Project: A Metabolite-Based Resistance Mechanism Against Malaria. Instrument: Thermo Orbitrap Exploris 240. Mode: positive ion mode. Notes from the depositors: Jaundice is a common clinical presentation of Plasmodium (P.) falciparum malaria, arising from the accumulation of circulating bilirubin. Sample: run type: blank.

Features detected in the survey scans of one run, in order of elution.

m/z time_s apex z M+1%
385.2984 87 1.7e4 - -
601.4707 87 1.7e4 - -
434.3106 87 1.6e4 - -
462.3056 87 1.6e4 - -
438.3418 87 1.6e4 - -
422.2743 87 1.6e4 - -
482.3680 87 1.2e4 - -
322.2582 88 5.6e4 - -
439.3816 88 4.1e4 - -
261.1113 88 4.0e4 - -
584.4722 88 4.0e4 1 36
257.2220 88 3.7e4 - -
268.2114 88 3.6e4 - -
401.2614 88 2.6e4 - -
170.0961 88 2.6e4 - -
377.3257 88 2.5e4 - -
664.4557 88 2.5e4 - -
336.2375 88 2.2e4 - -
107.0701 88 2.1e4 - -
293.1954 88 2.1e4 - -
480.3522 88 2.1e4 - -
402.2481 88 2.0e4 - -
464.2846 88 2.0e4 - -
302.2322 88 2.0e4 - -
374.2895 88 2.0e4 - -
432.2589 88 1.9e4 - -
466.3003 88 1.8e4 - -
186.1850 88 1.8e4 - -
410.3470 88 1.6e4 - -
353.2360 88 1.6e4 - -
384.2586 88 1.4e4 - -
450.3057 88 1.4e4 - -
450.3780 88 1.2e4 - -
74.0973 89 5.2e4 - -
392.3728 89 3.8e4 - -
203.1082 89 3.7e4 - -
328.1948 89 3.6e4 - -
395.3559 89 2.9e4 - -
628.4982 89 2.5e4 - -
448.2898 89 2.4e4 - -
190.9570 89 2.3e4 - -
174.1120 89 2.2e4 - -
571.4600 89 2.2e4 - -
297.2896 89 2.2e4 - -
500.3785 89 2.1e4 - -
308.2790 89 1.8e4 - -
312.2294 89 1.6e4 - -
496.3837 89 1.6e4 - -
446.2741 89 1.6e4 - -
394.3157 89 1.5e4 - -
399.3939 89 1.5e4 - -
672.5243 89 1.5e4 - -
192.9759 89 1.3e4 - -
556.4409 90 6.5e4 1 41
238.1435 90 4.9e4 - -
330.2635 90 3.3e4 - -
268.1751 90 2.9e4 - -
182.9848 90 2.4e4 - -
332.2428 90 2.3e4 - -
368.2273 90 2.2e4 - -
832.2392 90 2.1e4 - -
452.3575 90 2.1e4 - -
390.2844 90 2.0e4 - -
688.5192 90 1.7e4 - -
702.5349 90 1.7e4 - -
310.2301 90 1.7e4 - -
378.3209 90 1.6e4 - -
346.2583 90 1.6e4 - -
402.2843 90 1.6e4 - -
298.1856 91 6.4e4 - -
152.0704 91 4.2e4 - -
480.3341 91 2.9e4 - -
426.2691 91 2.5e4 - -
352.3053 91 2.4e4 - -
367.2684 91 2.2e4 - -
389.3004 91 2.0e4 - -
524.8619 91 1.7e4 - -
416.3001 91 1.3e4 - -
188.2006 92 4.1e4 - -
300.2277 92 3.9e4 - -
376.2687 92 1.9e4 - -
434.2743 92 1.9e4 - -
348.2011 92 1.8e4 - -
436.2533 92 1.3e4 - -
288.2529 93 4.5e4 - -
409.3711 93 2.7e4 - -
215.1751 93 2.5e4 - -
188.9574 93 2.4e4 - -
373.3056 93 2.4e4 - -
178.1587 93 2.3e4 - -
406.2430 93 2.1e4 - -
314.2684 93 1.9e4 - -
449.3843 93 1.8e4 - -
370.2946 93 1.2e4 - -
222.1485 94 6.7e4 - -
153.1384 94 5.0e4 - -
651.1445 94 4.3e4 - -
489.3564 94 4.1e4 - -
271.2740 94 3.6e4 - -
239.1643 94 3.2e4 - -
342.2117 94 2.7e4 - -
255.2063 94 2.5e4 - -
502.3473 94 2.5e4 - -
306.1906 94 2.2e4 - -
242.1747 94 2.0e4 - -
200.2006 95 7.6e4 - -
96.0442 95 7.6e4 - -
225.1594 95 7.5e4 - -
89.0707 95 6.9e4 - -
254.1595 95 6.5e4 - -
198.1485 95 6.4e4 - -
180.1380 95 5.7e4 - -
172.1693 95 5.7e4 - -
201.1594 95 5.6e4 - -
111.0551 95 5.1e4 - -
185.1645 95 5.1e4 - -
244.2268 95 4.5e4 - -
272.1853 95 4.4e4 - -
130.0860 95 4.3e4 - -
180.1016 95 4.2e4 - -
208.1329 95 4.1e4 - -
304.2113 95 3.8e4 - -
344.2069 95 3.7e4 - -
288.1801 95 3.6e4 - -
212.1642 95 3.4e4 - -
362.2532 95 3.4e4 - -
229.1906 95 3.2e4 - -
125.0707 95 3.1e4 - -
236.1641 95 3.1e4 - -
280.2631 95 3.1e4 - -
192.1379 95 3.0e4 - -
246.1696 95 2.7e4 - -
200.1642 95 2.5e4 - -
184.1329 95 2.1e4 - -
498.3993 95 2.0e4 - -
286.2008 95 2.0e4 - -
186.1485 95 2.0e4 - -
230.1747 95 1.9e4 - -
213.1594 95 1.8e4 - -
77.0425 95 1.8e4 - -
198.1849 95 1.7e4 - -
314.1805 95 1.6e4 - -
186.1121 95 1.6e4 - -
223.9880 96 6.9e4 - -
110.0598 96 4.0e4 - -
229.1987 96 3.0e4 - -
101.0707 96 2.8e4 - -
166.1224 96 2.2e4 - -
114.0547 96 2.0e4 - -
454.3731 96 1.9e4 - -
490.2850 96 1.2e4 - -
138.0911 97 4.9e4 - -
102.0911 97 3.3e4 - -
145.0969 97 2.0e4 - -
346.2218 98 7.4e4 - -
176.1278 98 5.6e4 - -
243.1825 98 2.1e4 - -
127.0724 98 1.3e4 - -
314.2169 98 1.3e4 - -
170.1285 98 1.1e4 - -
190.1434 99 5.2e4 - -
244.1903 99 4.5e4 - -
124.0755 99 3.7e4 - -
111.0200 99 2.3e4 - -
161.9693 99 1.2e4 - -
168.0686 99 1.1e4 - -
334.2219 100 5.9e4 - -
152.1067 100 1.6e4 - -
95.0601 100 1.5e4 - -
137.0456 100 1.2e4 - -
146.1173 100 1.1e4 - -
524.8621 100 9.8e3 - -
402.2116 101 1.4e4 - -
192.1591 101 1.3e4 - -
126.0547 101 1.1e4 - -
188.1642 102 6.5e4 - -
149.1185 102 4.1e4 - -
90.9764 102 1.2e4 - -
446.2589 102 1.2e4 - -
102.0547 102 1.2e4 - -
702.5348 102 1.1e4 - -
269.2583 102 1.1e4 - -
255.2063 102 1.1e4 - -
169.1333 103 1.6e4 - -
410.3469 103 1.3e4 - -
236.1641 103 1.1e4 - -
833.2394 103 9.9e3 - -
502.8488 104 1.7e4 - -
402.2327 104 1.7e4 - -
202.1071 104 1.3e4 - -
314.2683 104 1.2e4 - -
76.0755 104 1.1e4 - -
362.2169 104 1.0e4 - -
125.0959 105 1.3e4 - -
250.1773 105 1.1e4 - -
422.3835 105 1.1e4 - -
185.1281 105 1.0e4 - -
114.1275 106 2.8e4 - -
173.1362 106 2.4e4 - -
124.0867 106 1.3e4 - -
211.1689 106 1.1e4 - -
453.3246 106 1.1e4 - -
88.1119 107 6.6e4 - -
123.0915 107 1.1e4 - -
393.2970 108 1.7e4 - -
299.1821 108 1.7e4 - -
477.3092 108 1.4e4 - -
422.3471 108 1.1e4 - -
226.1798 109 4.5e4 - -
688.5192 109 1.3e4 - -
496.3836 109 1.1e4 - -
168.0652 110 2.1e4 - -
284.3307 110 1.3e4 - -
524.8620 110 1.2e4 - -
327.3810 110 9.8e3 - -
146.1537 111 3.8e4 - -
156.1380 111 2.7e4 - -
133.1050 111 1.1e4 - -
195.1376 112 1.3e4 - -
398.2742 112 1.3e4 - -
101.1071 112 1.1e4 - -
215.1750 112 1.1e4 - -
286.2372 112 9.8e3 - -
358.2065 113 3.3e4 - -
208.1540 113 3.1e4 - -
568.3862 113 1.0e4 - -
253.1544 114 2.0e4 - -
327.0075 114 1.5e4 - -
482.3678 114 1.3e4 - -
316.2476 115 9.7e3 - -
166.1223 116 1.5e4 - -
263.0811 116 1.4e4 - -
484.3471 116 1.0e4 - -
228.1590 117 1.3e4 - -
157.1333 118 1.2e4 - -
332.3474 118 1.2e4 - -
242.1747 118 1.1e4 - -
201.1593 118 1.1e4 - -
225.1594 118 1.1e4 - -
173.1169 119 2.2e4 - -
183.0778 119 1.4e4 - -
332.2427 119 1.3e4 - -
484.3835 119 1.2e4 - -
161.9692 119 1.0e4 - -
174.1485 120 1.9e4 - -
158.1173 120 1.6e4 - -
284.9104 120 1.5e4 - -
297.1539 120 1.5e4 - -
249.2057 120 1.0e4 - -
218.9778 120 9.9e3 - -
304.3107 120 9.9e3 - -
196.1328 121 1.8e4 - -
312.2529 121 1.2e4 - -
244.2267 121 1.1e4 - -
319.1357 121 1.1e4 - -
192.9758 121 1.1e4 - -
109.0758 121 1.0e4 - -
237.2321 121 9.9e3 - -
314.1804 121 6.4e4 - -
156.1129 121 2.1e4 - -
284.2944 121 1.7e4 - -
348.2374 121 1.2e4 - -
193.1431 122 1.7e4 - -
214.1434 122 1.5e4 - -
394.3158 122 1.1e4 - -
255.1588 122 1.1e4 - -
524.8615 122 1.0e4 - -
399.2497 123 1.7e4 - -
113.0707 123 1.3e4 - -
453.3244 123 1.2e4 - -
231.0835 123 1.0e4 - -
281.1954 124 1.5e4 - -
354.2843 124 9.7e3 - -
685.2021 125 1.6e4 - -
351.3292 125 1.5e4 - -
342.2116 125 1.4e4 - -
702.5349 125 1.1e4 - -
362.2168 125 9.9e3 - -
210.1123 126 2.3e4 - -
345.1332 126 1.6e4 - -
502.8489 126 1.3e4 - -
79.9895 126 1.1e4 - -
255.1951 126 1.0e4 - -
344.2070 126 1.0e4 - -
382.2430 127 1.2e4 - -
248.1430 128 1.5e4 - -
76.0755 128 1.2e4 - -
422.3470 128 1.2e4 - -
297.2418 128 1.1e4 - -
269.2583 128 1.0e4 - -
372.3466 128 9.9e3 - -
135.1028 129 5.7e4 - -
171.1853 129 1.2e4 - -
318.2270 129 1.2e4 - -
250.1772 129 1.1e4 - -
188.9573 129 1.1e4 - -
348.3253 129 1.1e4 - -
133.1050 129 9.9e3 - -
246.2060 130 3.7e4 - -
90.9764 130 1.2e4 - -
585.4755 130 1.2e4 - -
229.2715 130 1.1e4 - -
157.1333 131 1.2e4 - -
366.3207 132 1.0e4 - -
101.1152 132 9.9e3 - -
121.0758 133 2.0e4 - -
688.5191 133 1.3e4 - -
77.0425 133 1.3e4 - -
206.9136 133 1.2e4 - -
329.1569 133 1.0e4 - -
528.4099 133 1.0e4 - -
207.1588 133 1.2e4 - -
348.2376 133 1.2e4 - -
284.1781 133 1.1e4 - -
391.3411 133 1.0e4 - -
298.1855 134 6.0e4 - -
333.2995 134 1.6e4 - -
392.3729 134 1.1e4 - -
270.1544 135 6.0e4 - -
484.3472 135 1.2e4 - -
652.4100 135 1.1e4 - -
187.9825 135 9.7e3 - -
253.1278 136 4.9e4 - -
332.3177 136 2.3e4 - -
256.2267 136 1.7e4 - -
291.0837 136 1.4e4 - -
183.1489 136 1.1e4 - -
394.3451 137 1.4e4 - -
213.1594 137 1.1e4 - -
286.2372 137 1.0e4 - -
284.9606 137 1.0e4 - -
296.1699 137 9.8e3 - -
332.3474 138 1.0e4 - -
236.1642 139 1.1e4 - -
173.1281 140 1.2e4 - -
272.1853 140 1.1e4 - -
306.1906 140 1.1e4 - -
79.9895 140 9.9e3 - -
234.2212 141 1.7e4 - -
294.1906 141 1.1e4 - -
170.0809 142 1.8e4 - -
218.1747 142 1.3e4 - -
268.1751 142 1.3e4 - -
102.0547 142 1.0e4 - -
228.1590 142 9.7e3 - -
287.1462 143 1.7e4 - -
672.5244 143 1.2e4 - -
542.4253 143 1.1e4 - -
192.8863 143 1.1e4 - -
201.1594 143 1.1e4 - -
81.0445 143 9.7e3 - -
74.0973 144 1.5e4 - -
425.2866 144 1.5e4 - -
103.1309 144 1.1e4 - -
256.2631 144 2.3e4 - -
356.2638 144 1.5e4 - -
438.3418 144 1.4e4 - -
293.1904 144 1.3e4 - -
310.2301 145 1.8e4 - -
195.1376 145 1.1e4 - -
324.2011 145 9.8e3 - -
412.2898 146 1.9e4 - -
192.1591 146 1.9e4 - -
585.3736 146 1.9e4 - -
211.1438 147 1.2e4 - -
321.2265 147 1.1e4 - -
382.2430 147 1.1e4 - -
314.2685 147 1.1e4 - -
233.9128 148 1.3e4 - -
421.3347 148 1.2e4 - -
177.9513 148 1.1e4 - -
184.1329 148 1.1e4 - -
392.2637 149 1.3e4 - -
249.2057 149 1.1e4 - -
182.1172 149 1.0e4 - -
246.2060 150 4.5e4 - -
290.1958 150 9.7e3 - -
243.1825 151 1.4e4 - -
126.0547 151 1.3e4 - -
157.1333 151 1.2e4 - -
446.2588 151 1.2e4 - -
218.9778 151 1.1e4 - -
216.1590 151 1.0e4 - -
188.9573 153 1.1e4 - -
273.1668 153 9.7e3 - -
332.3182 154 2.3e4 - -
327.3810 154 9.7e3 - -
192.9759 155 1.0e4 - -
299.2688 155 1.0e4 - -
484.3471 155 9.7e3 - -
173.1281 156 1.4e4 - -
76.0755 156 1.2e4 - -
617.1788 156 1.2e4 - -
224.1278 156 1.1e4 - -
394.3418 156 2.7e4 - -
332.3199 156 1.8e4 - -
101.0595 156 1.1e4 - -
273.1306 156 1.1e4 - -
334.2219 156 1.1e4 - -
833.2396 156 1.0e4 - -
